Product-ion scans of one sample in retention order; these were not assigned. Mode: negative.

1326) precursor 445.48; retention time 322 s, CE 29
big peaks, 33-100%: 313.29 415.46. mid-size peaks, 8-33%: 190.92 314.34 331.35 416.40 427.35. small peaks, 0-8%: 295.29 332.39 428.52.

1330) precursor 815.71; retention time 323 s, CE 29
big peaks, 33-100%: 537.35 559.35. mid-size peaks, 8-33%: 538.44 560.52. small peaks, 0-8%: 555.39.

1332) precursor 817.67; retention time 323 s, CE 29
big peaks, 33-100%: 537.40 538.41 559.37 560.42. mid-size peaks, 8-33%: 539.46 561.43 815.67. small peaks, 0-8%: 540.53 555.36 562.38 577.43.

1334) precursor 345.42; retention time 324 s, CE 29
big peaks, 33-100%: 313.25. mid-size peaks, 8-33%: 314.25 331.30 332.32. small peaks, 0-8%: 327.36.

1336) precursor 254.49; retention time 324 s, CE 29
big peaks, 33-100%: 254.35. mid-size peaks, 8-33%: 234.37. small peaks, 0-8%: 233.37 235.47.

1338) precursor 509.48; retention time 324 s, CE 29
big peaks, 33-100%: 253.27 254.32.

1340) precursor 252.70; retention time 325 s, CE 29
big peaks, 33-100%: 232.83 233.54 252.44. mid-size peaks, 8-33%: 193.99 209.08 235.25. small peaks, 0-8%: 88.85 160.97 170.15 224.89 237.08.

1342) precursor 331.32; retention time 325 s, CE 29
big peaks, 33-100%: 313.27. mid-size peaks, 8-33%: 314.29 331.25.

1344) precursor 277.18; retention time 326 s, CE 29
big peaks, 33-100%: 233.12 259.10. mid-size peaks, 8-33%: 234.17 260.23 275.15. small peaks, 0-8%: 179.07 257.23.

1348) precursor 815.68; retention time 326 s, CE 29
big peaks, 33-100%: 537.40 559.39. mid-size peaks, 8-33%: 538.46 560.46. small peaks, 0-8%: 555.47.

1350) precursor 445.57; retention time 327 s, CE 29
big peaks, 33-100%: 313.39 415.34. mid-size peaks, 8-33%: 190.99 314.36 331.33 416.43 427.49. small peaks, 0-8%: 295.23 332.34 428.43.

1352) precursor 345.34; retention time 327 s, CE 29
big peaks, 33-100%: 313.18. mid-size peaks, 8-33%: 314.25 331.32. small peaks, 0-8%: 332.37.

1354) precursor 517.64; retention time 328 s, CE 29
big peaks, 33-100%: 385.26 427.46. mid-size peaks, 8-33%: 386.33 428.55. small peaks, 0-8%: 341.33 384.63 487.35 488.56 501.60 517.34.

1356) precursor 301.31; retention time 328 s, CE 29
big peaks, 33-100%: 168.75 213.07 255.19 257.30 283.22 286.00 301.13. mid-size peaks, 8-33%: 254.32 256.62 258.18 268.00 273.23 274.21 282.27 284.06 287.22. small peaks, 0-8%: 98.50 102.87 118.69 128.54 131.17 144.99 169.75 187.34 198.06 214.04 217.12 227.12 233.29 238.37 244.34 253.00 268.97 270.12 271.06 279.69.

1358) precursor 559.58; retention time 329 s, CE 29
big peaks, 33-100%: 427.45. mid-size peaks, 8-33%: 428.39.

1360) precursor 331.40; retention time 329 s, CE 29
big peaks, 33-100%: 313.32. mid-size peaks, 8-33%: 314.29 331.30.

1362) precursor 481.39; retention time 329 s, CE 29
big peaks, 33-100%: 409.43. mid-size peaks, 8-33%: 410.40. small peaks, 0-8%: 425.35.

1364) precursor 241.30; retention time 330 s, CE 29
big peaks, 33-100%: 225.13 241.20. mid-size peaks, 8-33%: 181.07 223.29. small peaks, 0-8%: 194.97 196.93 198.12 222.38 224.36.

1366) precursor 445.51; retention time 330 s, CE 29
big peaks, 33-100%: 313.32 415.36. mid-size peaks, 8-33%: 190.87 314.37 331.33 416.31 427.42. small peaks, 0-8%: 295.32 332.45 428.57.

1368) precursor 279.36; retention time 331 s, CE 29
big peaks, 33-100%: 261.17. mid-size peaks, 8-33%: 262.29. small peaks, 0-8%: 234.31 235.37 236.21 259.22 276.23 279.21.

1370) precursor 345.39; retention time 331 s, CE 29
big peaks, 33-100%: 313.38. mid-size peaks, 8-33%: 314.36 331.36. small peaks, 0-8%: 332.38.

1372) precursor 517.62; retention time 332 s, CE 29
big peaks, 33-100%: 385.27 427.46 428.47. mid-size peaks, 8-33%: 386.49. small peaks, 0-8%: 341.32 487.43 501.41 517.49.

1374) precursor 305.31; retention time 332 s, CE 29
big peaks, 33-100%: 287.23.

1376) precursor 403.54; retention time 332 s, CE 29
big peaks, 33-100%: 313.35 387.41. mid-size peaks, 8-33%: 148.83 314.35 331.29 388.35. small peaks, 0-8%: 332.40 385.30.

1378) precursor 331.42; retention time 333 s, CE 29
big peaks, 33-100%: 313.36. mid-size peaks, 8-33%: 314.36 331.33.

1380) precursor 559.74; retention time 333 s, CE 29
big peaks, 33-100%: 427.39 428.44.

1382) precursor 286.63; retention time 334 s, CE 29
big peaks, 33-100%: 239.18 266.43 286.41. mid-size peaks, 8-33%: 240.29 267.22 268.23 269.23. small peaks, 0-8%: 128.97 148.83 158.98 161.09 200.13 243.01 265.39.

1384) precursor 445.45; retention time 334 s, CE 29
big peaks, 33-100%: 313.30 415.45. mid-size peaks, 8-33%: 190.90 314.32 331.31 416.42 427.43. small peaks, 0-8%: 295.26 332.41 428.45.

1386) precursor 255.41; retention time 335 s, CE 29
big peaks, 33-100%: 255.16. mid-size peaks, 8-33%: 237.12. small peaks, 0-8%: 211.26 238.26.

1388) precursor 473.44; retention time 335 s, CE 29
big peaks, 33-100%: 473.42. mid-size peaks, 8-33%: 205.11 457.53 458.44. small peaks, 0-8%: 206.17 267.11 268.21 416.46 443.37 444.38 459.46.

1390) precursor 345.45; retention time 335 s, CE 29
big peaks, 33-100%: 313.41. mid-size peaks, 8-33%: 314.36 331.29. small peaks, 0-8%: 332.34.

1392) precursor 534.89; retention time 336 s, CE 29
big peaks, 33-100%: 235.04 401.36 403.48 473.41 517.58. mid-size peaks, 8-33%: 275.10 281.19 297.39 299.27 359.33 402.30 443.51 444.52 445.58 491.36 502.89 515.57 519.55. small peaks, 0-8%: 255.10 295.38 311.28 371.31 373.16 391.39 431.08 447.48 461.70 474.45 477.36 489.75 491.96 503.99 505.58 518.36 521.32 534.69.

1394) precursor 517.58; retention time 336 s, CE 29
big peaks, 33-100%: 385.34 427.41 428.36. mid-size peaks, 8-33%: 386.43. small peaks, 0-8%: 341.43 487.35 501.40 517.59.

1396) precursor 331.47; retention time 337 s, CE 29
big peaks, 33-100%: 313.32. mid-size peaks, 8-33%: 314.25 331.32.

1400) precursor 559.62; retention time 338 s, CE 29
big peaks, 33-100%: 427.41. mid-size peaks, 8-33%: 428.42.

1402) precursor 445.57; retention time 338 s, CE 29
big peaks, 33-100%: 313.30 415.35. mid-size peaks, 8-33%: 190.90 314.33 331.35 416.45 427.45. small peaks, 0-8%: 295.41 332.41 428.50.

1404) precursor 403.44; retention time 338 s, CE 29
big peaks, 33-100%: 313.31 387.41. mid-size peaks, 8-33%: 148.86 314.34 331.38 388.43. small peaks, 0-8%: 332.36 385.47.

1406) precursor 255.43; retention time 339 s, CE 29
big peaks, 33-100%: 255.17. mid-size peaks, 8-33%: 237.13. small peaks, 0-8%: 120.63 155.14 163.06 171.95 182.94 197.12 210.26 211.21 212.09 221.07 222.13 222.97 226.29 227.15 234.36 236.15 238.19 239.11.

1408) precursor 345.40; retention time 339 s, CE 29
big peaks, 33-100%: 313.39. mid-size peaks, 8-33%: 314.36 331.33. small peaks, 0-8%: 332.40.

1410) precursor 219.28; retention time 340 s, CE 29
big peaks, 33-100%: 219.10. mid-size peaks, 8-33%: 132.92 133.89 147.01 147.96. small peaks, 0-8%: 135.00 149.06 160.86 161.98 163.10 175.15 176.00 177.01 189.22 190.06 190.99 203.02 204.06 205.27.

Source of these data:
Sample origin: Nicotiana tabacum
Sample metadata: material: leaf; strain: White Burley; method: LC-MS negative ion mode, Thermo LTQ
Dataset: M-CMV infected Nicotiana tabacum
